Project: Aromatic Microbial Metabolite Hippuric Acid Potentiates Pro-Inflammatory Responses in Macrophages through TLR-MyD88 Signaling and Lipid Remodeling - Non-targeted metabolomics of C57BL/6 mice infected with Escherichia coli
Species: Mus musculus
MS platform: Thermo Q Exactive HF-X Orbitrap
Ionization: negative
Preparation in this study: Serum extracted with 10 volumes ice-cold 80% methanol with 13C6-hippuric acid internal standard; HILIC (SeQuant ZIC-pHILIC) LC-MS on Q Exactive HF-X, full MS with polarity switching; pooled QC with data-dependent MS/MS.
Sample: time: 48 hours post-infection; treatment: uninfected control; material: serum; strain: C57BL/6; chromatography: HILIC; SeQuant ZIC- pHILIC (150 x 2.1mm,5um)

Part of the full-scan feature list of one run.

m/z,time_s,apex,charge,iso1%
536.814,963,2.1e6,-,-
499.829,963,9.3e5,-,-
188.944,963,8.6e5,-,-
652.790,963,8.1e5,-,-
168.962,963,7.3e5,-,-
369.386,963,4.8e5,-,-
908.708,963,4.5e5,-,-
100.002,963,4.1e5,-,-
270.943,963,3.8e5,-,-
402.884,963,3.7e5,-,-
334.922,963,2.9e5,-,-
100.993,963,2.8e5,-,-
789.740,963,2.8e5,-,-
416.900,963,2.7e5,-,-
126.710,963,2.6e5,-,-
446.846,964,2.4e6,-,-
190.944,964,1.7e6,-,-
228.925,964,1.5e6,-,-
683.441,964,1.4e6,-,-
246.942,964,1.3e6,-,-
100.218,964,1.3e6,-,-
666.282,964,9.7e5,2,64
334.885,964,8.9e5,-,-
294.896,964,8.4e5,-,-
400.855,964,7.6e5,-,-
190.955,964,7.0e5,-,-
877.709,964,6.7e5,-,-
614.802,964,6.3e5,-,-
342.896,964,5.9e5,-,-
547.829,964,5.7e5,-,-
527.831,964,5.5e5,-,-
67.232,964,5.0e5,-,-
386.860,964,4.7e5,-,-
719.097,964,3.9e5,-,-
758.755,964,3.7e5,-,-
347.874,964,3.5e5,-,-
250.921,964,3.4e5,-,-
468.841,964,3.4e5,-,-
110.217,964,3.0e5,-,-
162.954,964,2.9e5,-,-
749.762,964,2.7e5,-,-
163.994,964,2.6e5,-,-
228.913,964,2.1e5,-,-
295.405,965,2.8e6,-,-
613.299,965,1.8e6,2,97
585.797,965,1.3e6,-,-
162.964,965,1.2e6,-,-
552.811,965,1.2e6,-,-
754.084,965,1.1e6,-,-
686.278,965,9.6e5,-,-
789.406,965,8.8e5,-,-
334.908,965,8.2e5,-,-
648.119,965,6.9e5,-,-
102.990,965,6.2e5,-,-
454.353,965,5.4e5,-,-
162.943,965,5.0e5,-,-
86.973,965,4.9e5,-,-
431.868,965,4.8e5,-,-
188.918,965,3.7e5,-,-
643.450,965,3.5e5,-,-
655.290,965,3.3e5,-,-
864.719,965,3.1e5,-,-
256.912,965,2.9e5,-,-
294.863,965,2.7e5,-,-
180.926,965,2.5e5,-,-
166.940,965,2.4e5,-,-
685.776,966,4.1e6,-,-
401.370,966,4.1e6,1,9
373.868,966,3.8e6,-,-
393.864,966,3.7e6,-,-
426.850,966,3.7e6,-,-
320.886,966,2.2e6,-,-
378.886,966,2.0e6,-,-
791.741,966,1.2e6,-,-
83.725,966,1.1e6,-,-
732.093,966,1.1e6,-,-
124.972,966,1.1e6,-,-
560.317,966,1.0e6,2,63
100.219,966,9.9e5,-,-
691.762,966,8.7e5,-,-
767.415,966,7.7e5,-,-
146.980,966,7.1e5,-,-
802.737,966,6.4e5,-,-
601.807,966,5.0e5,-,-
68.090,966,4.8e5,-,-
684.109,966,4.8e5,-,-
678.771,966,4.3e5,-,-
427.352,966,3.9e5,-,-
280.895,966,3.8e5,-,-
813.736,966,3.5e5,-,-
376.907,966,3.3e5,-,-
680.770,966,2.8e5,-,-
85.986,966,2.5e5,-,-
134.973,966,2.3e5,-,-
368.384,967,4.1e6,2,58
340.882,967,2.6e6,-,-
526.829,967,2.6e6,-,-
771.745,967,2.1e6,1,18
654.789,967,1.6e6,-,-
250.940,967,1.5e6,-,-
420.865,967,1.3e6,-,-
73.727,967,1.2e6,-,-
521.824,967,1.0e6,-,-
83.726,967,1.0e6,-,-
605.793,967,1.0e6,-,-
73.728,967,1.0e6,-,-
287.900,967,9.7e5,-,-
123.971,967,9.3e5,-,-
633.296,967,8.3e5,2,60
658.776,967,7.7e5,-,-
707.771,967,6.8e5,-,-
389.878,967,6.4e5,-,-
642.779,967,6.1e5,-,-
303.909,967,6.1e5,-,-
86.972,967,5.8e5,-,-
838.058,967,5.6e5,-,-
167.991,967,5.2e5,-,-
527.331,967,5.0e5,-,-
462.869,967,4.8e5,-,-
315.402,967,4.7e5,-,-
548.830,967,4.5e5,-,-
91.972,967,4.1e5,-,-
67.233,967,4.0e5,-,-
91.972,967,3.7e5,-,-
480.334,967,3.7e5,-,-
447.348,967,3.5e5,-,-
68.091,967,3.4e5,-,-
473.846,967,3.2e5,-,-
180.958,967,3.2e5,-,-
153.203,967,2.8e5,-,-
84.991,967,2.6e5,-,-
950.687,967,2.5e5,-,-
356.904,968,3.2e6,-,-
738.759,968,2.2e6,-,-
479.832,968,2.2e6,-,-
930.692,968,2.2e6,-,-
719.264,968,8.3e5,2,76
122.970,968,7.8e5,-,-
273.925,968,5.8e5,-,-
772.246,968,5.5e5,2,71
150.962,968,5.1e5,-,-
296.919,968,4.5e5,-,-
792.244,968,3.2e5,-,-
261.918,968,2.9e5,-,-
153.201,968,2.6e5,-,-
241.922,968,2.4e5,-,-
400.803,968,2.4e5,-,-
878.212,968,2.4e5,-,-
202.953,969,3.0e6,-,-
580.313,969,1.0e6,2,66
844.723,969,8.7e5,-,-
696.772,969,7.1e5,-,-
234.917,969,6.5e5,-,-
302.903,969,6.0e5,-,-
897.705,969,5.3e5,-,-
185.976,969,4.0e5,-,-
362.892,969,3.7e5,-,-
374.369,969,3.4e5,-,-
110.216,969,3.3e5,-,-
404.870,969,3.3e5,-,-
208.954,969,2.9e5,-,-
188.919,969,2.6e5,-,-
126.711,969,2.5e5,-,-
294.913,971,7.3e5,-,-
454.853,971,6.8e5,-,-
256.927,971,6.5e5,-,-
590.816,971,6.1e5,-,-
665.440,971,5.1e5,-,-
166.962,971,4.7e5,-,-
186.972,971,4.5e5,-,-
334.910,971,4.0e5,-,-
310.935,971,3.3e5,-,-
122.971,971,3.1e5,-,-
188.960,971,2.8e5,-,-
188.931,971,2.6e5,-,-
760.754,971,2.3e5,-,-
303.903,971,2.2e5,-,-
138.941,972,2.6e6,-,-
228.926,972,1.4e6,-,-
587.799,972,8.0e5,-,-
487.819,972,4.8e5,-,-
394.366,972,3.7e5,-,-
143.035,972,2.3e5,-,-
737.418,972,2.2e5,-,-
376.371,972,2.1e5,-,-
408.855,973,3.3e6,-,-
145.979,973,1.1e6,-,-
620.785,973,1.1e6,-,-
640.781,973,6.5e5,-,-
693.763,973,5.2e5,-,-
409.357,973,5.1e5,-,-
726.749,973,4.3e5,-,-
779.732,973,3.8e5,-,-
146.987,973,3.5e5,-,-
356.375,973,3.3e5,-,-
832.714,973,3.1e5,-,-
82.975,973,3.1e5,-,-
355.873,974,4.0e6,1,8
182.931,974,3.3e6,-,-
456.835,974,3.2e6,-,-
375.869,974,2.7e6,1,10
522.807,974,1.9e6,-,-
673.767,974,9.3e5,-,-
284.899,974,6.1e5,-,-
534.816,974,3.0e5,-,-
799.728,974,2.7e5,-,-
628.772,975,1.2e6,-,-
562.799,975,8.4e5,-,-
461.838,975,6.1e5,-,-
302.891,975,5.5e5,-,-
734.736,975,5.4e5,-,-
840.701,975,5.0e5,-,-
593.784,975,3.1e5,-,-
681.755,975,3.1e5,-,-
246.930,975,2.4e5,-,-
567.802,976,6.9e5,-,-
401.851,976,5.6e5,-,-
500.825,976,5.5e5,-,-
188.945,976,5.1e5,-,-
372.878,976,4.4e5,-,-
434.837,976,4.3e5,-,-
140.966,976,3.3e5,-,-
409.856,976,3.2e5,-,-
144.979,976,3.1e5,-,-
394.860,976,2.7e5,-,-
648.768,976,2.5e5,-,-
138.020,977,2.6e6,-,-
91.022,977,2.0e6,-,-
288.896,977,1.1e6,-,-
595.786,977,4.4e5,-,-
381.855,977,4.4e5,-,-
469.824,977,3.5e5,-,-
180.932,977,3.3e5,-,-
575.789,977,3.2e5,-,-
328.888,977,3.0e5,-,-
552.788,977,2.8e5,-,-
144.979,977,2.3e5,-,-
754.733,977,2.1e5,-,-
363.860,978,7.1e5,-,-
538.781,978,5.8e5,-,-
383.856,978,5.4e5,-,-
454.833,978,4.8e5,-,-
266.914,978,3.2e5,-,-
636.758,978,2.8e5,-,-
578.774,978,2.7e5,-,-
314.880,978,2.5e5,-,-
486.816,978,2.5e5,-,-
603.773,978,2.4e5,-,-
516.799,978,2.1e5,-,-
856.675,978,2.1e5,-,-
157.123,980,1.6e6,-,-
472.809,980,7.3e5,-,-
424.829,980,6.1e5,-,-
340.859,980,5.5e5,-,-
380.852,980,5.1e5,-,-
222.924,980,4.4e5,-,-
409.838,980,4.0e5,-,-
644.746,980,4.0e5,-,-
446.824,980,3.9e5,-,-
371.847,980,3.2e5,-,-
442.824,980,3.2e5,-,-
462.820,980,2.6e5,-,-
495.806,980,2.1e5,-,-
86.975,981,2.0e6,-,-
432.816,981,1.8e6,-,-
366.844,981,1.8e6,-,-
274.887,981,9.9e5,-,-
368.842,981,2.5e5,-,-
260.880,982,3.6e6,1,2
326.852,982,2.6e6,1,4
200.942,982,1.7e6,-,-
161.958,982,8.8e5,-,-
87.045,982,8.2e5,-,-
156.952,982,7.9e5,-,-
304.870,982,3.9e5,-,-
417.825,982,2.5e5,-,-
282.888,982,2.3e5,-,-
174.952,982,2.2e5,-,-
660.720,982,2.2e5,-,-
84.009,983,3.9e6,-,-
138.020,983,2.7e6,-,-
154.915,983,1.3e6,-,-
101.061,983,1.2e6,-,-
448.790,983,9.6e5,-,-
222.885,983,8.7e5,-,-
488.783,983,5.0e5,-,-
244.932,983,4.8e5,-,-
296.895,983,3.6e5,-,-
440.803,983,3.4e5,1,36
554.755,983,3.0e5,-,-
396.825,983,2.7e5,-,-
344.824,983,2.6e5,-,-
462.798,983,2.4e5,-,-
252.905,983,2.1e5,-,-
72.970,984,3.3e6,-,-
219.176,984,3.1e6,-,-
93.035,984,3.0e6,-,-
198.905,984,1.8e6,-,-
234.895,984,1.1e6,-,-
382.818,984,9.7e5,-,-
504.757,984,3.4e5,-,-
174.952,984,2.4e5,-,-
570.729,984,2.3e5,-,-
342.826,985,1.2e6,-,-
478.771,985,2.1e5,-,-
95.986,986,3.0e6,-,-
143.108,986,1.5e6,-,-
72.970,987,3.4e6,-,-
198.905,987,2.1e6,1,2
276.854,987,1.2e6,-,-
260.906,987,6.4e5,-,-
464.764,987,6.0e5,-,-
398.792,987,5.8e5,-,-
278.852,987,3.6e5,-,-
141.974,987,2.9e5,-,-
74.968,987,2.3e5,-,-
177.931,987,2.2e5,-,-
236.861,989,2.7e6,-,-
154.916,989,1.6e6,-,-
162.948,989,1.4e6,-,-
238.860,989,5.0e5,-,-
161.953,989,4.4e5,-,-
480.738,989,4.1e5,-,-
320.844,989,3.8e5,-,-
119.002,989,3.2e5,-,-
412.800,989,2.8e5,-,-
183.965,989,2.5e5,-,-
494.746,989,2.2e5,-,-
360.798,989,2.1e5,-,-
101.061,990,1.1e6,-,-
358.800,990,8.2e5,-,-
250.869,990,6.1e5,-,-
216.916,990,2.9e5,-,-
336.818,990,2.8e5,-,-
174.952,990,2.8e5,-,-
374.774,990,2.4e5,-,-
138.020,991,2.7e6,-,-
292.828,991,3.7e5,-,-
312.869,991,3.6e5,-,-
414.766,991,3.5e5,-,-
428.773,991,2.4e5,-,-
306.835,991,2.3e5,-,-
496.712,991,2.2e5,-,-
121.029,992,1.3e6,-,-
372.807,992,3.3e5,-,-
157.123,993,1.5e6,-,-
78.959,994,8.0e5,-,-
290.861,994,5.1e5,-,-
144.975,997,1.7e6,-,-
116.929,997,1.2e6,-,-
76.970,997,3.6e5,-,-
426.833,997,2.2e5,-,-
356.833,998,2.8e5,-,-
470.797,998,2.6e5,-,-
448.815,999,3.9e5,-,-
86.975,1000,1.8e6,-,-
176.961,1000,5.4e5,-,-
101.061,1001,1.1e6,-,-
410.859,1001,5.5e5,-,-
388.877,1001,2.3e5,-,-
78.959,1002,1.0e6,-,-
191.020,1002,7.4e5,-,-
86.975,1003,1.7e6,-,-
432.841,1003,6.1e5,-,-
454.823,1003,2.8e5,-,-
608.806,1003,2.3e5,-,-
219.176,1005,2.5e6,-,-
174.952,1005,4.3e5,-,-
258.913,1006,9.7e5,-,-
162.960,1006,8.6e5,-,-
228.932,1006,5.5e5,-,-
188.939,1006,4.7e5,-,-
94.993,1006,4.3e5,-,-
324.885,1006,3.0e5,-,-
364.877,1006,2.2e5,-,-
334.896,1006,2.2e5,-,-
157.123,1007,1.4e6,-,-
219.176,1008,2.7e6,-,-
86.975,1008,1.8e6,-,-
236.931,1010,4.4e5,-,-
116.929,1011,2.3e6,-,-
394.885,1011,1.4e6,-,-
218.921,1011,8.8e5,-,-
416.867,1011,8.7e5,-,-
87.045,1011,8.6e5,-,-
438.849,1011,3.1e5,-,-
138.020,1013,2.7e6,-,-
86.975,1013,2.0e6,-,-
115.076,1013,1.2e6,-,-
78.959,1013,1.1e6,-,-
592.831,1013,4.0e5,-,-
614.813,1013,2.4e5,-,-
101.061,1014,1.2e6,-,-
174.952,1015,4.7e5,-,-
94.992,1017,6.1e5,-,-
191.020,1019,2.6e6,-,-
84.009,1022,3.4e6,-,-
87.045,1022,8.5e5,1,5
174.952,1022,5.0e5,-,-
100.986,1023,1.5e6,-,-
